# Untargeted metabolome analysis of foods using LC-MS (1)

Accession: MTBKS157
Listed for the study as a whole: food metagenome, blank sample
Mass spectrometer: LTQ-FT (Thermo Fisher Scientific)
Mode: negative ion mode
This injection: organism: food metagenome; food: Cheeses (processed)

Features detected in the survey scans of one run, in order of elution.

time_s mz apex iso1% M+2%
2404 613.807 3.0e4 - -
2404 627.336 3.0e4 28 -
2406 728.362 1.1e5 40 -
2406 786.368 1.1e5 37 9
2406 927.516 9.3e4 38 -
2406 853.468 8.1e4 35 10
2406 1010.498 6.1e4 48 -
2406 1333.491 6.0e4 60 22
2406 519.246 3.9e4 30 -
2406 1118.623 3.1e4 - -
2407 744.379 3.2e4 - -
2407 616.243 2.6e4 71 -
2409 469.230 1.5e5 22 -
2409 1062.027 3.4e4 126 -
2409 1105.529 2.8e4 122 -
2411 1173.702 9.4e4 52 20
2411 979.988 5.4e4 85 -
2411 616.284 4.3e4 31 -
2411 1039.531 2.6e4 45 -
2413 1007.015 7.0e4 109 -
2413 1043.117 3.3e4 95 -
2414 714.799 3.0e4 89 -
2416 1280.609 3.7e4 66 -
2416 613.839 3.1e4 - -
2417 774.427 1.6e5 34 8
2417 822.438 1.2e5 41 -
2417 811.364 1.2e5 43 10
2417 859.451 8.7e4 - -
2419 745.327 4.9e4 33 -
2419 884.486 2.8e4 - -
2421 751.316 1.0e5 34 -
2421 853.444 9.6e4 43 -
2421 391.199 2.8e4 - -
2422 1017.514 1.3e5 38 9
2422 1104.018 6.2e4 123 -
2422 1026.040 5.0e4 115 -
2422 949.995 3.9e4 84 -
2422 552.779 3.3e4 - -
2422 922.967 2.8e4 126 -
2422 1415.195 2.6e4 106 -
2424 717.406 8.9e4 28 -
2424 1016.045 6.6e4 114 -
2424 750.317 6.3e4 83 -
2424 829.407 5.2e4 40 -
2424 508.704 3.9e4 - -
2424 633.326 3.8e4 - -
2424 1147.459 3.8e4 52 -
2424 501.257 3.3e4 - -
2426 960.493 1.6e5 40 -
2426 1028.444 1.4e5 - -
2426 981.003 1.1e5 115 -
2426 746.374 9.1e4 33 -
2426 925.408 7.2e4 49 -
2426 990.504 4.2e4 51 -
2426 648.792 2.6e4 69 -
2427 1018.376 6.7e4 47 19
2427 1202.595 3.9e4 64 27
2427 772.353 3.3e4 - -
2427 1018.358 3.2e4 - -
2427 1340.739 3.1e4 66 26
2427 840.347 2.9e4 56 -
2429 839.401 1.1e5 74 -
2429 777.396 8.0e4 73 -
2429 882.460 2.6e4 - -
2431 696.361 1.5e5 28 37
2431 1230.652 1.3e5 72 27
2431 1170.098 8.7e4 116 -
2431 661.374 8.0e4 - -
2432 483.247 1.5e5 21 -
2432 241.120 1.3e5 15 -
2432 723.380 5.5e4 - -
2432 1262.680 4.6e4 76 -
2432 1321.780 4.3e4 86 34
2432 750.417 3.9e4 38 -
2432 613.817 3.7e4 - -
2432 961.532 2.6e4 132 -
2434 902.992 9.1e4 - -
2434 1220.167 7.4e4 117 -
2434 660.367 6.1e4 - -
2434 1233.688 5.6e4 - -
2434 826.944 4.4e4 77 -
2434 424.973 3.8e4 - -
2434 394.619 3.8e4 - -
2434 974.508 3.7e4 44 -
2434 960.943 3.6e4 57 -
2434 1334.654 3.5e4 73 -
2434 613.828 3.4e4 - -
2434 1292.644 3.0e4 - -
2434 502.237 2.9e4 - -
2434 460.387 2.6e4 - -
2435 804.931 1.3e5 78 -
2435 1355.232 5.9e4 - -
2435 1112.625 4.5e4 98 -
2435 717.358 3.9e4 - -
2435 763.364 3.6e4 - -
2435 781.928 3.5e4 71 -
2435 718.351 3.3e4 72 -
2435 1158.032 3.2e4 91 -
2435 660.360 3.0e4 - -
2435 889.470 2.6e4 - -
2437 903.439 1.2e5 62 28
2437 1230.677 1.0e5 165 -
2437 690.575 7.4e4 - -
2437 690.586 6.2e4 - -
2437 613.863 6.1e4 - -
2437 1125.888 3.9e4 - -
2437 424.982 3.8e4 - -
2437 519.283 3.7e4 - -
2437 552.473 3.7e4 - -
2437 613.696 3.6e4 - -
2437 518.840 3.5e4 - -
2437 673.378 3.4e4 - -
2437 1341.711 2.9e4 217 -
2437 1146.494 2.8e4 50 -
2437 666.821 2.7e4 73 -
2439 1024.535 1.4e5 116 -
2439 843.104 1.1e5 - -
2439 793.391 1.0e5 41 -
2439 562.956 8.9e4 - -
2439 614.745 8.0e4 - -
2439 613.843 8.0e4 - -
2439 562.076 7.3e4 - -
2439 516.974 6.7e4 - -
2439 993.527 6.4e4 55 -
2439 959.684 6.4e4 - -
2439 747.094 5.8e4 - -
2439 180.699 5.4e4 - -
2439 1118.484 5.0e4 79 -
2439 673.224 4.9e4 - -
2439 1424.105 4.7e4 - -
2439 481.136 4.5e4 - -
2439 846.082 4.4e4 - -
2439 847.079 4.3e4 - -
2439 394.613 4.2e4 - -
2439 839.167 4.1e4 - -
2439 615.799 3.8e4 - -
2439 655.380 3.7e4 - -
2439 1205.297 3.7e4 - -
2439 1348.939 3.6e4 - -
2439 671.966 3.4e4 - -
2439 431.251 3.4e4 - -
2439 483.726 3.4e4 - -
2439 1104.896 3.3e4 - -
2439 1118.604 3.2e4 53 -
2439 1354.022 3.2e4 - -
2439 480.492 3.2e4 - -
2439 674.488 3.1e4 - -
2439 841.131 3.1e4 - -
2439 1463.257 3.0e4 166 -
2439 562.516 2.9e4 - -
2439 520.718 2.9e4 - -
2439 564.726 2.8e4 - -
2439 482.428 2.6e4 - -
2440 964.837 8.6e4 - -
2440 962.254 7.8e4 - -
2440 967.434 6.6e4 - -
2440 677.029 6.2e4 - -
2440 560.325 5.8e4 - -
2440 610.568 5.0e4 - -
2440 1027.535 4.4e4 64 -
2440 460.379 4.2e4 - -
2440 1208.661 4.0e4 87 -
2440 1398.732 3.9e4 219 -
2440 679.379 3.7e4 - -
2440 966.134 3.6e4 182 -
2440 1011.014 3.5e4 120 -
2440 921.459 3.5e4 88 -
2440 903.523 3.4e4 69 -
2440 1464.761 3.4e4 - -
2440 479.851 3.2e4 - -
2440 502.241 3.0e4 - -
2440 561.637 2.8e4 - -
2440 1437.712 2.6e4 - -
2442 613.832 9.5e4 - -
2442 690.563 9.5e4 - -
2442 789.209 6.9e4 - -
2442 552.451 6.5e4 - -
2442 424.966 5.4e4 - -
2442 394.609 5.0e4 - -
2442 1122.372 4.8e4 - -
2442 684.395 3.9e4 - -
2442 502.228 3.6e4 - -
2442 1021.039 2.6e4 71 -
2444 1032.515 1.3e5 44 19
2444 1029.449 6.5e4 - -
2444 1125.607 4.6e4 - -
2444 899.943 4.1e4 72 -
2444 931.944 4.0e4 90 -
2445 653.256 3.3e4 - -
2447 644.316 9.9e4 38 -
2447 532.216 4.5e4 - -
2448 614.269 8.0e4 24 -
2448 1134.620 3.9e4 - -
2448 1094.626 3.8e4 - -
2448 755.378 2.9e4 92 -
2450 713.385 8.5e4 30 -
2450 1327.229 5.1e4 183 -
2450 1357.791 4.8e4 72 -
2450 892.434 3.8e4 35 -
2450 479.705 3.8e4 - -
